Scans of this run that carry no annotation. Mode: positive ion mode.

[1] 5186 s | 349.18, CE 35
331.04[100.0%]
303.27[19.1%]
194.92[16.2%]
291.15[14.7%]
313.22[9.8%]
293.20[9.6%]
167.10[6.9%]
340.27[6.5%]
179.24[6.2%]
321.25[5.7%]
206.11[5.7%]
278.97[5.3%]
238.03[5.3%]
277.16[5.2%]
320.22[5.2%]
289.14[5.2%]
132.92[5.0%]
332.26[4.0%]
191.20[4.0%]
235.17[3.9%]
120.91[3.8%]
248.99[3.6%]
207.04[3.4%]
181.47[3.3%]
328.95[3.2%]
317.28[3.2%]
233.09[3.2%]
123.90[3.1%]

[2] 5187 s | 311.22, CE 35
294.17[100.0%]
276.22[16.1%]
266.18[3.3%]

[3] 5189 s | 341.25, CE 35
293.17[100.0%]
310.98[51.3%]
324.27[19.8%]
323.23[12.3%]
275.23[9.5%]
124.95[6.6%]

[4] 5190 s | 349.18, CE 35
331.05[100.0%]
194.99[12.6%]
321.29[11.1%]
293.31[9.6%]
291.20[9.2%]
279.25[8.6%]
306.27[8.6%]
208.97[8.3%]
191.45[7.7%]
318.83[7.0%]
249.10[6.7%]
189.03[6.2%]
223.19[6.2%]
151.04[5.8%]
275.37[5.7%]
295.26[5.6%]
236.01[5.3%]
205.16[5.2%]
303.26[5.1%]
296.68[4.8%]
213.23[4.8%]
340.05[4.8%]
207.07[4.8%]
179.03[4.6%]
219.21[4.5%]
123.16[4.5%]
120.91[4.3%]
147.81[4.2%]

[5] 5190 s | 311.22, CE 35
294.25[100.0%]
276.24[12.9%]

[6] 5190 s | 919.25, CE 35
757.22[100.0%]
303.02[66.1%]
465.09[24.6%]
756.62[11.8%]

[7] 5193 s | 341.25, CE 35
293.15[100.0%]
310.94[52.1%]
324.22[21.6%]
323.25[12.9%]
275.16[10.2%]
125.00[6.3%]

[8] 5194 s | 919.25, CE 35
757.16[100.0%]
303.12[59.9%]
465.05[20.3%]

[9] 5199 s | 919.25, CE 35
757.05[100.0%]
303.02[65.9%]
464.99[24.2%]

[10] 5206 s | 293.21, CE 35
276.15[100.0%]
258.12[8.2%]
220.18[7.1%]
238.20[5.9%]
171.93[3.4%]

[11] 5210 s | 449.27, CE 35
431.27[100.0%]
337.28[77.8%]
313.28[27.2%]
421.44[25.1%]
154.96[16.1%]
405.35[13.6%]
430.54[11.2%]
194.97[10.8%]
403.51[10.1%]
293.45[9.9%]
319.21[9.4%]
244.98[8.0%]
357.14[8.0%]
413.25[7.6%]
361.32[7.4%]
434.42[7.2%]
432.26[7.0%]
315.14[6.6%]
169.20[6.5%]
279.00[6.0%]
388.81[5.8%]
349.31[5.4%]
177.08[4.7%]
241.19[4.6%]
391.13[4.5%]
367.41[4.5%]
336.11[4.5%]
348.63[4.2%]

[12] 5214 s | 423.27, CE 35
405.18[100.0%]
261.13[65.4%]
369.26[55.5%]
387.26[54.5%]
243.14[37.4%]
279.22[30.5%]
259.20[30.0%]
388.41[23.6%]
277.18[19.3%]
357.23[18.5%]
331.22[17.7%]
315.17[14.8%]
333.36[14.4%]
345.23[14.3%]
144.98[14.1%]
406.35[13.7%]
351.13[12.5%]
341.40[12.3%]
303.25[12.2%]
161.07[11.8%]
173.06[11.0%]
159.05[10.9%]
327.19[10.7%]
414.15[8.3%]
199.18[8.2%]
213.14[8.2%]
241.20[8.0%]
349.38[7.5%]

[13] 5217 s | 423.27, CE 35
405.23[100.0%]
387.28[41.7%]
261.22[41.1%]
369.31[34.6%]
259.12[31.8%]
388.31[20.9%]
279.24[18.1%]
357.24[16.1%]
243.07[13.2%]
315.24[13.1%]
277.28[12.8%]
331.17[12.2%]
351.17[11.4%]
345.33[11.0%]
241.17[10.8%]
341.41[10.5%]
144.96[10.1%]
147.04[10.0%]
329.12[8.9%]
273.23[8.1%]
160.77[8.0%]
339.28[7.8%]
159.17[7.5%]
173.13[7.0%]
311.19[7.0%]
175.02[6.7%]
333.42[6.2%]
406.33[6.1%]

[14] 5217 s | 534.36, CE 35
516.34[100.0%]
184.03[37.0%]
355.13[26.7%]
517.37[15.3%]
498.85[14.1%]
489.31[12.8%]
472.37[12.3%]
422.55[11.8%]
317.19[11.0%]
473.23[10.0%]
490.14[9.9%]
345.56[9.6%]
488.25[8.9%]
192.47[7.5%]
251.08[7.4%]
495.03[7.1%]
337.12[7.0%]
284.21[7.0%]
506.63[6.7%]
477.33[6.4%]
441.72[5.8%]
348.30[5.8%]
357.36[5.4%]
430.62[5.4%]
393.42[5.1%]
283.47[5.0%]
374.23[4.8%]
453.26[4.8%]

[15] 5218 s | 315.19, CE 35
283.17[100.0%]
297.22[67.3%]
187.07[53.7%]
273.09[47.9%]
296.36[33.7%]
209.14[18.1%]
259.01[15.2%]
284.20[9.6%]
293.90[8.7%]
185.01[8.7%]
269.05[8.3%]
217.08[8.2%]
229.14[7.5%]
254.92[7.2%]
213.16[6.8%]
261.15[6.2%]
230.18[5.9%]
241.05[5.9%]
171.17[5.5%]
177.02[5.0%]
279.19[5.0%]
221.20[4.9%]
139.70[4.7%]
180.92[4.5%]
172.92[4.4%]
134.99[4.1%]
300.95[4.0%]
96.88[3.9%]

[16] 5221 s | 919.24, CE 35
757.04[100.0%]
303.10[70.7%]
465.11[25.1%]

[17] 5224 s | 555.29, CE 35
537.39[100.0%]
536.77[95.9%]
497.30[33.9%]
520.07[33.1%]
385.22[32.5%]
467.35[32.5%]
407.23[29.2%]
379.13[25.5%]
519.18[24.7%]
439.27[23.1%]
495.23[22.9%]
509.61[21.5%]
451.21[20.3%]
361.15[18.2%]
176.83[17.9%]
364.56[17.5%]
369.59[16.8%]
313.59[16.6%]
516.80[16.0%]
522.98[16.0%]
293.33[15.8%]
315.28[15.8%]
391.24[15.6%]
383.46[15.0%]
524.74[14.6%]
518.31[14.6%]
505.31[13.5%]
207.01[13.4%]

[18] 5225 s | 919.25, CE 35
757.09[100.0%]
303.11[68.0%]
465.13[20.3%]

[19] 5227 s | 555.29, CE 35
537.29[100.0%]
536.38[54.4%]
519.20[21.9%]
275.20[19.8%]
291.27[14.9%]
378.99[14.8%]
505.78[14.7%]
314.91[12.1%]
524.76[11.9%]
385.18[11.5%]
467.06[8.8%]
283.00[7.7%]
472.51[7.3%]
382.27[7.2%]
475.33[7.2%]
525.41[6.7%]
451.50[6.5%]
441.14[6.2%]
256.69[6.1%]
495.80[6.1%]
539.74[6.0%]
463.48[6.0%]
363.52[5.6%]
440.34[5.3%]
281.76[5.1%]
469.36[5.1%]
280.33[5.0%]
339.12[4.6%]

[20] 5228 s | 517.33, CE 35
499.33[100.0%]
345.14[38.5%]
425.29[26.8%]
431.06[24.8%]
481.37[16.4%]
253.03[14.8%]
331.14[12.4%]
443.29[10.8%]
297.51[9.8%]
440.37[8.4%]
428.66[8.4%]
256.07[8.0%]
263.19[7.0%]
317.32[7.0%]
500.64[6.1%]
361.07[5.5%]
327.29[5.2%]
337.27[4.7%]
369.16[4.6%]
316.39[4.6%]
473.27[4.4%]
192.96[4.4%]
305.30[4.4%]
357.23[4.2%]
466.03[4.0%]
397.33[3.8%]
457.06[3.8%]
311.46[3.8%]

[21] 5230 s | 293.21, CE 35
276.20[100.0%]
170.99[7.6%]
172.03[5.5%]
258.26[4.9%]

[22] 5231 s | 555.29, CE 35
537.34[100.0%]
536.46[92.3%]
274.97[21.2%]
511.17[20.4%]
509.54[17.9%]
447.32[17.7%]
545.16[17.1%]
538.31[13.4%]
525.37[12.1%]
257.22[10.8%]
435.06[10.2%]
423.05[10.2%]
385.03[10.0%]
393.64[9.8%]
439.08[9.4%]
407.56[9.3%]
280.23[9.0%]
293.18[9.0%]
465.40[8.7%]
307.04[8.4%]
258.97[8.4%]
284.24[7.8%]
425.13[7.5%]
363.08[7.1%]
354.28[6.9%]
497.48[6.9%]
481.18[6.8%]
469.35[6.5%]

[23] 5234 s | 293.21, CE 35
276.18[100.0%]
170.99[5.7%]
172.05[5.2%]
258.24[5.2%]

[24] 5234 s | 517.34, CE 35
345.31[100.0%]
499.26[54.5%]
457.09[18.6%]
355.15[17.1%]
295.29[17.0%]
315.07[16.1%]
447.01[9.7%]
498.12[9.3%]
253.27[9.0%]
263.32[8.6%]
346.09[8.3%]
221.03[8.2%]
419.62[8.1%]
233.30[7.1%]
421.28[7.0%]
309.19[6.6%]
449.85[6.5%]
218.98[6.3%]
387.26[6.3%]
445.50[6.1%]
331.28[5.7%]
374.34[5.6%]
373.23[5.6%]
392.24[5.5%]
471.56[5.3%]
500.46[5.2%]
290.25[5.0%]
338.17[4.9%]

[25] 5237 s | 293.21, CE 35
276.13[100.0%]
170.97[7.7%]
258.21[6.8%]
172.03[6.3%]

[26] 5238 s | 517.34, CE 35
499.32[100.0%]
345.15[64.0%]
329.39[19.7%]
470.67[12.1%]
459.17[11.3%]
481.55[10.7%]
446.77[10.0%]
431.41[9.5%]
501.04[8.5%]
391.37[7.7%]
456.57[7.2%]
254.22[6.0%]
311.39[6.0%]
384.40[5.9%]
168.09[5.8%]
429.33[5.7%]
473.29[5.6%]
361.23[5.5%]
388.75[5.4%]
316.56[5.3%]
371.25[5.3%]
332.11[5.0%]
278.04[4.8%]
443.00[4.7%]
485.25[4.1%]
417.33[4.0%]
221.12[3.9%]
171.05[3.9%]

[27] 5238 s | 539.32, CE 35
377.31[100.0%]
521.19[58.3%]
184.95[40.4%]
429.24[25.8%]
259.10[23.6%]
378.43[19.0%]
369.08[17.5%]
522.30[17.1%]
447.24[17.1%]
349.49[11.4%]
495.51[11.0%]
449.21[10.6%]
184.10[10.6%]
367.24[10.3%]
457.90[9.4%]
503.43[9.0%]
479.42[8.9%]
351.37[8.6%]
309.40[8.6%]
337.31[8.2%]
414.20[7.7%]
275.12[7.6%]
423.05[7.4%]
485.26[7.4%]
273.37[7.3%]
282.27[6.9%]
399.21[6.7%]
383.22[6.4%]

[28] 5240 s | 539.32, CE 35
377.23[100.0%]
521.41[82.3%]
185.01[59.1%]
259.09[33.7%]
451.05[19.9%]
520.43[16.4%]
465.28[16.1%]
378.27[15.5%]
383.12[15.4%]
447.26[14.8%]
425.04[12.9%]
184.08[12.3%]
349.49[11.6%]
286.98[10.2%]
481.35[10.0%]
294.22[9.6%]
493.64[9.4%]
530.45[9.4%]
507.50[8.5%]
280.35[8.5%]
462.21[8.3%]
220.65[8.0%]
511.42[7.8%]
282.41[7.4%]
332.36[7.3%]
501.29[7.1%]
346.63[7.0%]
320.95[6.8%]

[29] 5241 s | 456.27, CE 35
438.23[100.0%]
286.14[25.9%]
410.27[11.1%]

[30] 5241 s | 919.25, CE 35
757.18[100.0%]
303.04[72.3%]
465.11[24.9%]
756.52[7.3%]

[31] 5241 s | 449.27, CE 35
431.38[100.0%]
337.18[30.4%]
430.72[19.8%]
335.28[17.2%]
278.26[16.7%]
413.33[16.0%]
295.28[13.5%]
351.30[12.6%]
293.38[7.6%]
315.34[7.6%]
395.44[7.6%]
387.27[6.3%]
261.09[5.9%]
279.09[5.9%]
328.99[5.5%]
247.16[5.3%]
171.07[4.9%]
291.21[4.6%]
195.04[4.6%]
263.11[4.5%]
275.30[4.3%]
245.21[4.3%]
243.22[4.1%]
223.97[4.0%]
389.53[4.0%]
319.40[3.9%]
287.34[3.8%]
403.51[3.7%]

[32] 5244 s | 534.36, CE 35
407.23[100.0%]
425.19[82.3%]
499.01[71.4%]
516.36[63.1%]
389.31[27.1%]
355.22[21.4%]
371.23[21.2%]
517.33[20.6%]
473.33[19.7%]
393.22[18.5%]
346.11[12.5%]
335.27[12.3%]
299.11[10.8%]
490.44[8.0%]
263.38[6.7%]
362.70[6.3%]
225.10[6.0%]
477.25[6.0%]
282.49[5.9%]
309.12[5.6%]
307.28[5.3%]
313.70[4.8%]
365.19[4.6%]
176.93[4.5%]
443.54[4.4%]
489.70[4.4%]
293.08[4.2%]
321.23[4.2%]

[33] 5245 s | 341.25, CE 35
324.29[100.0%]
325.07[78.6%]
293.10[41.0%]
323.36[18.9%]
275.12[17.7%]
307.11[9.1%]
306.26[5.3%]
187.07[4.8%]
248.25[4.8%]
120.97[3.9%]
296.20[3.4%]
217.06[3.3%]
188.20[3.1%]

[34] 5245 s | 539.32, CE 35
521.41[100.0%]
377.31[67.2%]
378.41[38.0%]
259.08[37.7%]
393.16[36.8%]
351.13[36.5%]
185.04[28.8%]
465.23[24.1%]
368.96[23.4%]
451.70[23.1%]
458.17[23.1%]
503.13[22.4%]
283.49[17.9%]
423.42[17.5%]
382.96[16.3%]
277.28[15.1%]
429.54[13.2%]
184.22[12.8%]
447.51[12.1%]
436.75[12.1%]
497.17[12.0%]
493.45[11.6%]
492.21[11.5%]
356.94[11.3%]
365.62[10.9%]
327.41[10.7%]
335.07[10.7%]
241.07[10.5%]

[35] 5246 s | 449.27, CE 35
431.36[100.0%]
335.20[30.6%]
413.48[27.3%]
421.30[19.5%]
337.26[18.4%]
154.76[15.2%]
279.14[14.6%]
430.61[11.8%]
169.06[9.7%]
391.27[9.1%]
278.36[8.5%]
395.44[8.5%]
313.43[8.1%]
195.13[6.0%]
283.16[5.9%]
361.22[5.6%]
220.92[5.6%]
262.31[5.4%]
293.33[5.3%]
317.23[5.2%]
241.58[4.7%]
289.42[4.6%]
319.19[4.6%]
392.87[4.3%]
347.22[4.0%]
240.79[4.0%]
263.07[3.6%]
440.53[3.6%]

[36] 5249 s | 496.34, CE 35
184.05[100.0%]
478.35[63.5%]
447.40[14.8%]

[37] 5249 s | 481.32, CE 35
463.32[100.0%]
293.19[91.7%]
311.49[26.4%]
393.12[17.0%]
265.26[12.9%]
216.54[12.7%]
275.20[12.0%]
445.61[10.5%]
249.24[9.7%]
464.66[9.6%]
338.29[9.5%]
395.50[9.2%]
439.79[8.9%]
169.16[7.8%]
449.76[7.5%]
263.28[7.5%]
191.13[7.3%]
213.98[7.0%]
255.21[6.5%]
426.86[6.1%]
244.23[6.1%]
461.08[5.5%]
303.23[4.7%]
298.27[4.5%]
160.01[4.5%]
177.04[4.4%]
437.10[4.3%]
306.97[4.3%]

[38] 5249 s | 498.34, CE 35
480.30[100.0%]
449.27[59.7%]
184.10[32.6%]
481.12[24.1%]
431.14[16.9%]
185.09[16.4%]
186.07[14.2%]
293.23[12.4%]
489.24[8.4%]
398.68[6.3%]
478.73[6.2%]
467.29[6.2%]
454.18[5.6%]
399.35[3.9%]
468.08[3.6%]
411.36[3.6%]
442.14[3.6%]
349.11[3.6%]
344.43[3.5%]
413.80[3.2%]
328.65[3.2%]
395.59[3.0%]
326.17[3.0%]

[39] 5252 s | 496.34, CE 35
184.03[100.0%]
478.35[60.5%]
447.25[6.0%]

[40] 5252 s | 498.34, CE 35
480.43[100.0%]
184.02[47.7%]
449.23[31.8%]
184.95[22.4%]
481.31[15.8%]
186.05[12.2%]
479.75[11.8%]
490.04[10.4%]
293.14[9.8%]
431.36[7.7%]
478.35[6.0%]
466.77[4.9%]
462.29[4.7%]
261.26[4.7%]
410.52[4.7%]
438.42[4.6%]
407.79[4.1%]
236.13[3.6%]
463.26[3.4%]
242.13[3.3%]
403.38[3.2%]

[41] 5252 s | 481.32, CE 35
463.23[100.0%]
293.27[72.9%]
277.23[18.1%]
275.30[16.7%]
407.32[16.1%]
393.08[15.3%]
403.39[14.1%]
327.08[12.4%]
340.58[11.2%]
421.16[10.4%]
432.24[10.2%]
464.70[9.9%]
224.87[9.0%]
205.10[8.8%]
248.96[8.8%]
338.87[8.6%]
427.41[7.5%]
225.98[7.5%]
391.55[7.5%]
423.61[7.2%]
335.30[7.2%]
445.18[7.0%]
158.89[6.5%]
251.13[6.5%]
352.38[6.5%]
232.93[6.2%]
379.38[6.1%]
347.11[5.9%]

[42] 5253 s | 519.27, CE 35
331.29[100.0%]
501.33[35.2%]
473.28[26.8%]
502.46[19.0%]
500.50[17.0%]
487.33[16.9%]
184.01[16.1%]
461.50[15.6%]
431.04[15.5%]
460.37[14.1%]
347.37[11.6%]
379.15[11.1%]
333.28[9.5%]
459.37[8.6%]
421.41[8.3%]
488.19[8.3%]
483.31[8.0%]
169.06[7.4%]
281.31[7.0%]
321.76[6.8%]
279.88[6.6%]
193.08[6.2%]
361.11[6.1%]
273.27[5.6%]
393.10[5.4%]
241.85[5.3%]
482.33[5.1%]
477.37[5.1%]

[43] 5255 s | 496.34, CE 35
183.99[100.0%]
478.33[64.8%]
447.24[4.5%]

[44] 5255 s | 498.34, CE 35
480.44[100.0%]
184.02[53.5%]
185.04[30.2%]
449.33[29.0%]
481.36[21.4%]
293.19[19.7%]
186.04[14.2%]
479.74[9.3%]
389.65[6.0%]
431.43[5.2%]
435.35[5.0%]
325.07[4.6%]
489.29[3.6%]
462.46[3.4%]
315.25[3.1%]

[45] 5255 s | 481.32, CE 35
293.12[100.0%]
463.30[69.9%]
464.27[20.9%]
453.93[16.9%]
253.29[15.0%]
194.79[15.0%]
353.17[14.5%]
155.02[14.5%]
436.24[14.1%]
365.17[13.1%]
449.32[13.0%]
375.29[12.3%]
335.17[12.2%]
238.28[12.1%]
275.16[12.0%]
342.75[12.0%]
425.45[11.9%]
297.15[10.9%]
283.34[10.4%]
249.45[10.1%]
144.90[9.9%]
409.26[9.6%]
431.43[9.3%]
432.22[9.3%]
417.50[9.0%]
377.28[8.7%]
367.44[8.1%]
325.33[7.6%]

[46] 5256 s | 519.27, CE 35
331.24[100.0%]
501.09[50.8%]
487.28[17.3%]
459.27[16.0%]
348.83[10.5%]
371.84[10.1%]
227.06[8.6%]
460.32[8.6%]
421.35[8.3%]
463.49[8.0%]
431.13[6.3%]
488.23[6.2%]
184.03[5.9%]
347.24[5.6%]
473.47[5.3%]
447.17[4.9%]
256.96[4.6%]
233.04[4.3%]
405.09[4.2%]
259.08[4.1%]
461.15[4.1%]
483.52[3.9%]
415.22[3.9%]
455.36[3.9%]
344.47[3.5%]
249.26[3.3%]
307.10[3.1%]
355.43[3.0%]

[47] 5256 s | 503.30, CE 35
315.25[100.0%]
485.26[27.6%]
333.12[13.6%]
211.08[9.1%]
471.20[4.5%]
331.21[3.7%]
335.28[3.4%]

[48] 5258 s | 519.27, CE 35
331.29[100.0%]
501.30[34.4%]
459.43[28.2%]
460.38[15.5%]
380.72[11.0%]
473.52[10.1%]
500.44[9.6%]
445.06[8.9%]
487.09[7.7%]
265.00[6.8%]
483.33[6.5%]
491.35[6.5%]
488.08[6.4%]
421.32[5.4%]
519.10[4.7%]
347.71[4.6%]
238.96[3.8%]
224.14[3.7%]
346.21[3.7%]
234.26[3.7%]
457.71[3.5%]
458.69[3.5%]
319.39[3.4%]
184.16[3.4%]
211.25[3.1%]
291.32[3.0%]

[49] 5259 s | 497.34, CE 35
183.95[100.0%]
479.31[82.4%]
185.07[29.5%]

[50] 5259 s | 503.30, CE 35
315.22[100.0%]
485.12[22.9%]
333.17[16.0%]
210.97[15.9%]
316.26[9.3%]
331.22[3.6%]
212.14[3.0%]

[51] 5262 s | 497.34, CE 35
183.98[100.0%]
479.46[48.4%]
185.01[21.5%]
478.36[14.7%]

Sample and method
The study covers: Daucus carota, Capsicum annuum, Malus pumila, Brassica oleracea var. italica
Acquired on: LTQ-FT (Thermo Fisher Scientific)
This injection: isolate: KDRI2022_SE62_KP006; organism: Solanum melongena; tissue: fruit
Data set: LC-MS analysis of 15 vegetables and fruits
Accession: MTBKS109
